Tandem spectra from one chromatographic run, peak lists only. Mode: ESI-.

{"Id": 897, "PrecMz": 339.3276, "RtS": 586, "mz_values": [295.2633, 339.3272], "intensity_values": [18, 100]}

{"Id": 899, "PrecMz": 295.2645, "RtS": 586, "mz_values": [244.5658, 295.2647], "intensity_values": [5, 100]}

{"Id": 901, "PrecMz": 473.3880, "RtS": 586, "mz_values": [219.0894, 387.2773, 458.3549, 473.3855], "intensity_values": [15, 8, 10, 100]}

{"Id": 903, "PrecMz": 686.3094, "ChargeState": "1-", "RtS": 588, "mz_values": [305.0007, 312.2924, 436.2604, 456.2683, 476.2769, 496.2833, 516.2880, 540.2669, 641.5532, 641.5739], "intensity_values": [21, 100, 19, 20, 29, 20, 32, 19, 26, 96]}

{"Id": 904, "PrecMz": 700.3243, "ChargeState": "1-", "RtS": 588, "mz_values": [126.9038, 305.0068, 312.2921, 313.2313, 313.2948, 426.2834, 436.2608, 476.2652, 476.2809, 496.2825, 497.2868, 516.2899, 517.2971, 641.5450, 641.5722, 642.5766], "intensity_values": [8, 7, 100, 5, 25, 5, 5, 5, 10, 23, 10, 15, 6, 5, 63, 13]}

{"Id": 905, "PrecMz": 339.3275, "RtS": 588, "mz_values": [339.3267], "intensity_values": [100]}

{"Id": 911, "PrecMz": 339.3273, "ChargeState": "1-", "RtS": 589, "mz_values": [339.3271], "intensity_values": [100]}

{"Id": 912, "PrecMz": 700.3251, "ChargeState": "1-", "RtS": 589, "mz_values": [305.0089, 312.2928, 313.2934, 314.2981, 456.2694, 476.2761, 496.2816, 497.2834, 516.2916, 517.2912, 541.2782, 560.2748, 641.5716, 642.5774], "intensity_values": [3, 100, 17, 3, 8, 11, 13, 4, 7, 4, 3, 5, 22, 11]}

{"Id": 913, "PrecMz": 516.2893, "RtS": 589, "mz_values": [366.1649], "intensity_values": [100]}

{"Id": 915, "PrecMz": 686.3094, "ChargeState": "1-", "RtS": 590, "mz_values": [312.2914, 313.2964, 426.2741, 436.2585, 476.2755, 516.2810, 641.5769, 642.5750], "intensity_values": [100, 16, 12, 18, 21, 25, 38, 29]}

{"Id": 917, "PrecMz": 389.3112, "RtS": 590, "mz_values": [329.2866, 330.2909], "intensity_values": [100, 56]}

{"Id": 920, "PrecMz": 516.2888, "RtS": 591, "mz_values": [126.9060], "intensity_values": [100]}

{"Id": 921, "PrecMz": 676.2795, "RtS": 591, "mz_values": [126.9059], "intensity_values": [100]}

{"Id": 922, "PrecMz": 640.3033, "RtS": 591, "mz_values": [161.1037, 312.2898], "intensity_values": [42, 100]}

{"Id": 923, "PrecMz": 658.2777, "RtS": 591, "mz_values": [126.9049, 598.5106], "intensity_values": [69, 100]}

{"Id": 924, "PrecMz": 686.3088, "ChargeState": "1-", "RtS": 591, "mz_values": [312.2911, 313.2943, 456.2634, 496.2813, 497.2823, 516.2894, 641.5706, 642.5659], "intensity_values": [100, 22, 17, 39, 20, 12, 54, 16]}

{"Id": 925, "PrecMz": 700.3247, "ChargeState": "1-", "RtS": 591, "mz_values": [305.0043, 312.2914, 313.2957, 314.2933, 436.2561, 456.2714, 476.2771, 496.2819, 516.2899, 517.2938, 641.5710, 642.5769], "intensity_values": [7, 100, 19, 3, 3, 9, 19, 13, 10, 5, 20, 7]}

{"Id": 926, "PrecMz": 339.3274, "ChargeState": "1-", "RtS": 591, "mz_values": [339.3069, 339.3275], "intensity_values": [4, 100]}

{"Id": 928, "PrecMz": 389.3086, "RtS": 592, "mz_values": [329.2755], "intensity_values": [100]}

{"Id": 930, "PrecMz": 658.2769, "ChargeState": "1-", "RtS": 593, "mz_values": [284.2622, 304.9986, 312.2913], "intensity_values": [100, 76, 100]}

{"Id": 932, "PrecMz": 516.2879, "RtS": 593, "mz_values": [185.1539, 456.2684, 476.2775], "intensity_values": [60, 100, 92]}

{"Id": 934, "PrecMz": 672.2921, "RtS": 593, "mz_values": [282.2790, 284.2617, 285.2563, 285.2658, 339.3283, 340.3279, 341.3363, 468.2512, 611.3305], "intensity_values": [16, 100, 21, 19, 57, 25, 17, 19, 17]}

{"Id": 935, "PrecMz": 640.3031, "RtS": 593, "mz_values": [161.0991, 312.2899, 313.2972], "intensity_values": [75, 100, 45]}

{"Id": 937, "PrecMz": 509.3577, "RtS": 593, "mz_values": [339.3333], "intensity_values": [100]}

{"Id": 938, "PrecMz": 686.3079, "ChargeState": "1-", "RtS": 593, "mz_values": [134.8949, 305.0074, 312.2906, 313.2951, 391.0274, 456.2701, 476.2780, 479.3238, 496.2751, 497.2891, 516.2911, 641.5740, 642.5746], "intensity_values": [8, 8, 100, 10, 10, 9, 23, 7, 18, 6, 12, 21, 7]}

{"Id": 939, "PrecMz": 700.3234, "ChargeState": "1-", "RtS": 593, "mz_values": [216.9904, 305.0000, 312.2911, 313.2943, 456.2691, 476.2743, 477.2765, 496.2842, 497.2852, 516.2905, 641.5718, 642.5769], "intensity_values": [4, 6, 100, 13, 8, 15, 4, 22, 5, 13, 27, 6]}

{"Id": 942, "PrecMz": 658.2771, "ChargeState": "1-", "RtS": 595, "mz_values": [284.2612, 312.2953], "intensity_values": [100, 54]}

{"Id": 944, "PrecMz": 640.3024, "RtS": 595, "mz_values": [161.1006, 283.2646, 312.2917], "intensity_values": [66, 62, 100]}

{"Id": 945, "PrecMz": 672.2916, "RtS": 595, "mz_values": [194.7672, 284.2594, 339.3219, 340.3307, 448.2392, 468.2468, 488.2544], "intensity_values": [11, 100, 26, 41, 22, 12, 19]}

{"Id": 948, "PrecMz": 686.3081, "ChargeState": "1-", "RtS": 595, "mz_values": [214.7796, 312.2905, 313.2950, 476.2715, 496.2817, 516.2874, 641.5756, 642.5800], "intensity_values": [7, 100, 22, 14, 17, 13, 12, 13]}

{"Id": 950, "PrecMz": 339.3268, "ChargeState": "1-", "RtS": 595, "mz_values": [295.2639, 339.3271], "intensity_values": [5, 100]}

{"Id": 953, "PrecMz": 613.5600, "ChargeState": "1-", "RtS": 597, "mz_values": [283.2642, 284.2674], "intensity_values": [100, 17]}

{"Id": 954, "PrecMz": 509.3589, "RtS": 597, "mz_values": [126.9042], "intensity_values": [100]}

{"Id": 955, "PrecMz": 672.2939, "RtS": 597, "mz_values": [282.2793, 284.2372, 284.2607, 285.2538, 285.2644, 339.3217, 340.3258, 340.3385, 448.2370, 468.2543, 582.0230], "intensity_values": [30, 26, 100, 23, 36, 29, 26, 16, 24, 21, 21]}

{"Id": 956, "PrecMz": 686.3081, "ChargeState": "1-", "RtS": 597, "mz_values": [305.0044, 312.2926, 313.2971, 325.0088, 343.0185, 456.2724, 476.2756, 496.2824, 516.2927, 540.2748, 641.5716, 642.5714], "intensity_values": [13, 100, 26, 14, 13, 35, 36, 18, 27, 11, 44, 14]}

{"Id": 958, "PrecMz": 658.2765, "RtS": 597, "mz_values": [121.6636, 312.2896, 488.2570], "intensity_values": [78, 100, 86]}

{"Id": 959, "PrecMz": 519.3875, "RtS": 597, "mz_values": [473.3863, 473.4320, 474.3856], "intensity_values": [100, 11, 48]}

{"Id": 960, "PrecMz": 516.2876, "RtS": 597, "mz_values": [516.2870], "intensity_values": [100]}

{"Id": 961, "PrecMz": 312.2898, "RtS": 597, "mz_values": [312.2937], "intensity_values": [100]}

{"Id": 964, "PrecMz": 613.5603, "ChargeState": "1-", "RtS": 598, "mz_values": [283.2645, 284.2680], "intensity_values": [100, 14]}

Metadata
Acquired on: Bruker timsTOF
Run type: blank
Dataset: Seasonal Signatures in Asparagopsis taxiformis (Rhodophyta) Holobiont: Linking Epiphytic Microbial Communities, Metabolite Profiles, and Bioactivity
